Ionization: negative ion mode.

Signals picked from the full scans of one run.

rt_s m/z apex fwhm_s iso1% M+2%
401 250.944 1.8e1 6 - -
401 613.240 1.3e1 8 - -
401 184.892 1.3e1 15 - -
401 103.921 7.1e0 9 - -
401 178.889 5.9e0 6 - -
403 630.259 1.1e1 12 - -
403 316.877 9.1e0 7 - -
404 659.258 1.7e1 6 - -
404 302.787 1.6e1 9 - -
404 102.939 1.2e1 15 - -
405 217.835 1.6e1 7 - -
406 190.886 1.7e1 13 - -
406 305.787 1.6e1 22 - -
406 758.136 7.4e0 7 - -
406 219.833 6.1e0 9 - -
407 270.868 2.0e1 6 - -
407 187.891 1.6e1 11 - -
409 249.118 9.1e0 7 - -
409 187.943 4.1e0 8 - -
410 302.792 2.0e1 7 - -
410 246.942 1.8e1 15 - -
410 102.950 1.2e1 14 - -
411 633.254 1.3e1 10 - -
411 103.923 1.0e1 10 - -
412 307.785 1.4e1 8 - -
413 618.255 1.1e1 6 - -
413 540.720 5.6e0 9 - -
414 100.935 1.7e1 16 - -
414 588.248 1.7e1 7 - -
414 247.943 1.4e1 16 - -
414 261.827 6.1e0 6 - -
414 717.197 5.1e0 9 - -
415 344.867 1.9e1 6 - -
415 304.792 1.8e1 13 - -
415 187.895 1.3e1 12 - -
416 250.944 1.9e1 12 - -
417 218.834 1.2e1 12 - -
417 117.931 8.3e0 19 - -
418 112.985 6.1e0 13 - -
419 190.891 1.7e1 15 - -
420 184.891 1.5e1 14 - -
421 318.760 7.1e0 13 - -
423 140.899 2.1e1 7 - -
423 146.938 1.5e1 32 - -
423 240.871 1.2e1 10 - -
424 137.011 1.7e1 21 - -
424 308.786 1.7e1 9 - -
424 259.829 8.1e0 8 - -
427 401.811 1.6e1 20 - -
427 836.390 8.1e0 8 - -
428 161.139 2.3e1 7 - -
428 302.790 1.6e1 9 - -
428 303.789 1.2e1 6 - -
428 102.949 1.0e1 8 - -
428 178.856 1.0e1 13 - -
431 464.041 1.1e1 8 - -
431 174.863 8.1e0 9 - -
432 634.663 7.4e0 9 - -
432 238.870 7.1e0 13 - -
434 117.933 9.1e0 9 - -
434 112.986 6.1e0 8 - -
435 190.887 1.1e1 11 - -
435 222.834 8.1e0 17 - -
435 841.150 5.4e0 11 - -
435 187.943 3.3e0 6 - -
436 103.920 7.1e0 20 - -
438 344.864 1.5e1 17 - -
440 242.175 8.1e0 6 - -
440 229.818 4.1e0 6 - -
441 250.943 1.8e1 11 - -
441 220.829 1.5e1 10 - -
441 192.898 7.1e0 7 - -
441 183.017 6.1e0 8 - -
441 163.890 3.2e0 7 - -
442 217.831 1.1e1 12 - -
442 316.876 1.1e1 12 - -
442 186.893 9.9e0 9 - -
442 531.711 7.1e0 8 - -
442 258.833 5.6e0 7 - -
443 342.856 6.1e0 7 - -
443 619.267 3.0e0 5 - -
444 189.895 7.1e0 14 - -
445 421.043 1.1e1 10 - -
446 102.949 1.5e1 8 - -
446 117.927 1.4e1 21 - -
446 218.835 1.2e1 7 - -
446 238.874 7.1e0 5 - -
447 178.844 5.1e0 8 - -
448 308.792 1.7e1 9 - -
448 184.891 9.1e0 18 - -
448 429.804 7.1e0 7 - -
448 247.099 6.4e0 11 - -
449 188.888 1.6e1 10 - -
449 303.789 1.2e1 12 - -
449 192.892 1.0e1 11 - -
449 494.739 6.3e0 9 - -
449 497.740 5.9e0 10 - -
450 214.839 5.1e0 10 - -
451 174.869 1.4e1 9 - -
452 611.293 8.1e0 9 - -
452 129.936 5.1e0 9 - -
453 145.901 2.0e1 6 - -
453 306.799 9.8e0 6 - -
453 258.825 4.8e0 8 - -
453 427.802 4.1e0 6 - -
454 186.929 3.0e0 9 - -
455 248.945 2.3e1 9 - -
455 270.869 1.5e1 40 - -
455 577.080 6.1e0 7 - -
456 238.867 9.6e0 9 - -
456 933.319 4.3e0 9 - -
457 318.757 7.1e0 7 - -
457 104.928 5.1e0 11 - -
458 259.825 1.2e1 11 - -
458 186.893 1.1e1 9 - -
458 299.791 9.0e0 5 - -
458 655.314 7.1e0 7 - -
458 440.697 4.1e0 6 - -
459 542.743 7.1e0 7 - -
460 250.945 2.3e1 12 - -
460 219.826 8.1e0 9 - -
462 344.864 1.9e1 13 - -
462 218.832 1.2e1 11 - -
462 401.810 1.1e1 11 - -
462 274.870 5.1e0 8 - -
463 247.936 7.1e0 10 - -
463 362.764 5.1e0 11 - -
464 216.826 9.1e0 6 - -
465 145.905 1.3e1 10 - -
465 102.952 1.3e1 6 - -
466 414.753 7.1e0 7 - -
467 302.794 1.9e1 16 - -
467 256.830 1.0e1 12 - -
467 187.130 5.1e0 11 - -
467 314.779 4.1e0 9 - -
468 140.901 2.2e1 72 - -
468 142.899 1.6e1 18 - -
468 298.802 4.1e0 9 - -
469 143.901 2.3e1 52 - -
469 217.828 1.1e1 17 - -
469 222.830 5.2e0 11 - -
470 100.933 2.2e1 19 - -
470 563.117 1.1e1 6 - -
470 300.880 6.1e0 10 - -
471 308.782 1.6e1 6 - -
472 190.888 1.7e1 11 - -
472 240.870 8.1e0 13 - -
472 129.934 5.6e0 6 - -
473 174.873 1.1e1 8 - -
474 246.942 2.0e1 8 - -
474 399.808 4.1e0 13 - -
474 242.822 3.0e0 6 - -
475 137.011 2.1e1 12 - -
475 220.835 1.5e1 9 - -
475 270.872 1.2e1 8 - -
475 104.928 4.1e0 14 - -
476 103.921 1.2e1 12 - -
476 102.932 4.5e0 10 - -
477 188.888 1.3e1 17 - -
478 305.789 1.4e1 7 - -
478 187.891 1.3e1 16 - -
478 247.944 9.1e0 9 - -
479 304.791 1.7e1 17 - -
479 340.865 1.5e1 8 - -
481 142.903 1.4e1 14 - -
482 142.898 1.3e1 12 - -
482 564.112 1.3e1 10 - -
482 184.896 1.0e1 8 - -
483 248.940 1.7e1 6 - -
483 148.906 1.6e1 5 - -
483 270.869 1.1e1 10 - -
483 320.757 1.0e1 7 - -
483 544.084 7.1e0 9 - -
483 306.789 7.1e0 6 - -
484 517.111 1.9e1 11 - -
485 346.873 4.1e0 8 - -
485 478.099 4.1e0 7 - -
485 564.724 3.0e0 7 - -
486 429.803 9.1e0 8 - -
486 305.795 8.3e0 9 - -
487 477.109 1.6e1 4 - -
487 148.902 1.6e1 6 - -
487 246.942 1.3e1 6 - -
487 579.057 8.1e0 7 - -
488 304.793 2.4e1 6 - -
488 145.899 1.6e1 11 - -
488 316.875 8.1e0 9 - -
488 555.296 7.1e0 8 - -
489 401.817 1.0e1 8 - -
490 184.890 1.5e1 8 - -
490 218.832 1.0e1 7 - -
490 298.794 4.1e0 7 - -
492 176.859 1.0e1 4 - -
493 145.902 1.6e1 13 - -
494 302.789 1.5e1 8 - -
494 340.867 1.1e1 11 - -
494 186.935 3.0e0 8 - -
495 218.836 8.1e0 7 - -
496 142.894 1.7e1 11 - -
496 176.856 8.1e0 11 - -
